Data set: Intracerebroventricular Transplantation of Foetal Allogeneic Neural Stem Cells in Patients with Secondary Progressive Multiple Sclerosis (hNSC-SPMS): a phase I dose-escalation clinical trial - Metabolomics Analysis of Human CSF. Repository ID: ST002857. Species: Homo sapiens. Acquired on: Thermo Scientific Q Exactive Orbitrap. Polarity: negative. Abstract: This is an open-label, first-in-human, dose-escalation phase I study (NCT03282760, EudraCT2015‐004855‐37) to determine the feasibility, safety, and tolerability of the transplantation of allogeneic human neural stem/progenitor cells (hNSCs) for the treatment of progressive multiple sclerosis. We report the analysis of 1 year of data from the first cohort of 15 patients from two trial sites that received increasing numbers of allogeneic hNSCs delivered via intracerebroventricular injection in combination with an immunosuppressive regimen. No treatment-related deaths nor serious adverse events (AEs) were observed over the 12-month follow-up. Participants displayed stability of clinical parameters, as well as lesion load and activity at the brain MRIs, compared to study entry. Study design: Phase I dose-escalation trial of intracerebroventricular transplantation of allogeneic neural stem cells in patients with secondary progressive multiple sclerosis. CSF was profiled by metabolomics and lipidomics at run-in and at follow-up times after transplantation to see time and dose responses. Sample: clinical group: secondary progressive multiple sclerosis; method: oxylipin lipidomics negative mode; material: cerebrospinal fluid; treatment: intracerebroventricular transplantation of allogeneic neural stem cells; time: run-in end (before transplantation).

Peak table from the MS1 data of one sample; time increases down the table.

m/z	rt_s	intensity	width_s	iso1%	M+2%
699.149	346	8.9e4	2	54	-
463.096	346	8.3e4	1	41	-
715.182	346	5.2e4	2	-	-
644.106	346	5.0e4	5	48	-
393.017	346	3.7e4	2	-	-
680.155	346	3.5e4	2	-	-
520.836	346	3.3e4	2	-	-
453.038	346	3.2e4	3	-	-
305.964	346	2.7e4	1	-	-
165.260	347	8.8e4	3	-	-
519.836	347	5.4e4	2	-	-
735.064	347	5.2e4	5	-	-
703.141	347	5.0e4	2	-	-
415.093	347	4.7e4	2	-	-
343.053	347	4.5e4	2	-	-
414.998	347	4.1e4	3	-	-
301.006	347	3.9e4	2	-	-
169.034	347	3.4e4	3	-	-
739.193	347	2.6e4	1	-	-
719.150	347	3.4e5	3	64	75
240.064	347	1.9e5	2	-	-
164.818	347	1.1e5	2	-	-
210.066	347	8.5e4	4	-	-
773.206	347	7.3e4	2	59	-
167.019	347	6.6e4	3	-	-
746.168	347	6.0e4	2	63	-
211.046	347	5.1e4	4	-	-
625.167	347	3.4e4	2	-	-
165.263	347	3.4e4	3	-	-
150.988	347	3.2e4	5	-	-
391.091	347	2.3e4	1	-	-
152.082	347	2.2e4	4	-	-
761.131	347	3.8e4	2	-	-
581.049	348	3.1e5	4	51	39
641.107	348	3.1e5	5	57	42
490.997	348	1.5e5	4	42	-
734.096	348	1.4e5	2	68	44
757.115	348	5.4e4	2	63	49
323.220	348	3.6e4	2	-	-
299.051	348	2.8e4	3	-	-
255.233	348	1.9e5	2	20	-
447.064	348	1.4e5	4	29	26
403.306	348	6.3e4	1	-	-
756.116	348	4.7e4	3	-	-
587.508	348	2.9e4	3	-	-
357.014	349	1.1e5	3	29	-
283.264	349	6.1e4	2	-	-
281.249	349	5.3e4	1	-	-
565.109	349	3.1e4	2	-	-
667.142	349	1.5e5	3	67	-
685.152	349	1.4e5	2	56	57
721.127	349	7.1e4	2	64	79
492.996	349	4.5e4	5	-	-
238.673	349	3.4e4	5	-	-
733.121	349	3.1e4	2	-	-
732.123	349	3.1e4	2	-	-
566.018	349	2.6e4	2	-	-
793.170	350	1.6e5	2	69	86
797.127	350	1.2e5	3	75	94
716.127	350	1.2e5	2	-	-
243.053	350	5.0e4	5	-	-
565.016	350	3.9e4	4	-	-
206.996	350	2.5e4	5	-	-
579.070	350	2.4e5	2	44	27
625.149	350	2.3e5	2	45	34
715.126	350	1.6e5	2	-	-
761.151	350	1.5e5	2	57	57
581.105	350	6.6e4	2	-	-
283.086	350	4.8e4	6	-	-
463.059	350	3.7e4	2	-	-
759.171	350	2.7e4	2	-	-
655.067	350	9.2e4	3	60	48
222.679	351	3.7e4	8	-	-
713.055	351	3.5e4	2	-	-
143.070	351	2.6e4	3	-	-
685.116	351	3.3e5	2	58	45
657.159	351	2.0e5	15	35	-
521.101	351	1.1e5	2	-	-
520.104	351	1.7e5	3	-	-
654.088	351	1.4e5	5	-	-
171.030	352	3.7e4	6	-	-
659.158	352	2.9e4	12	-	-
180.102	352	2.3e4	1	-	-
779.116	352	2.3e5	2	60	79
655.088	353	8.7e4	5	56	-
223.376	353	2.9e4	2	-	-
239.445	353	2.2e4	1	-	-
283.264	353	1.5e5	3	-	-
171.055	353	2.9e4	3	-	-
243.089	353	2.4e4	3	-	-
773.207	353	6.4e4	3	70	65
753.195	353	6.2e4	2	-	-
767.209	353	5.1e4	2	-	-
766.208	353	3.6e4	2	-	-
719.150	354	2.4e5	3	65	75
224.031	354	1.0e5	2	-	-
752.195	354	6.8e4	2	-	-
563.130	354	5.7e4	2	-	-
653.086	354	2.5e5	5	-	-
567.089	354	2.3e5	2	50	31
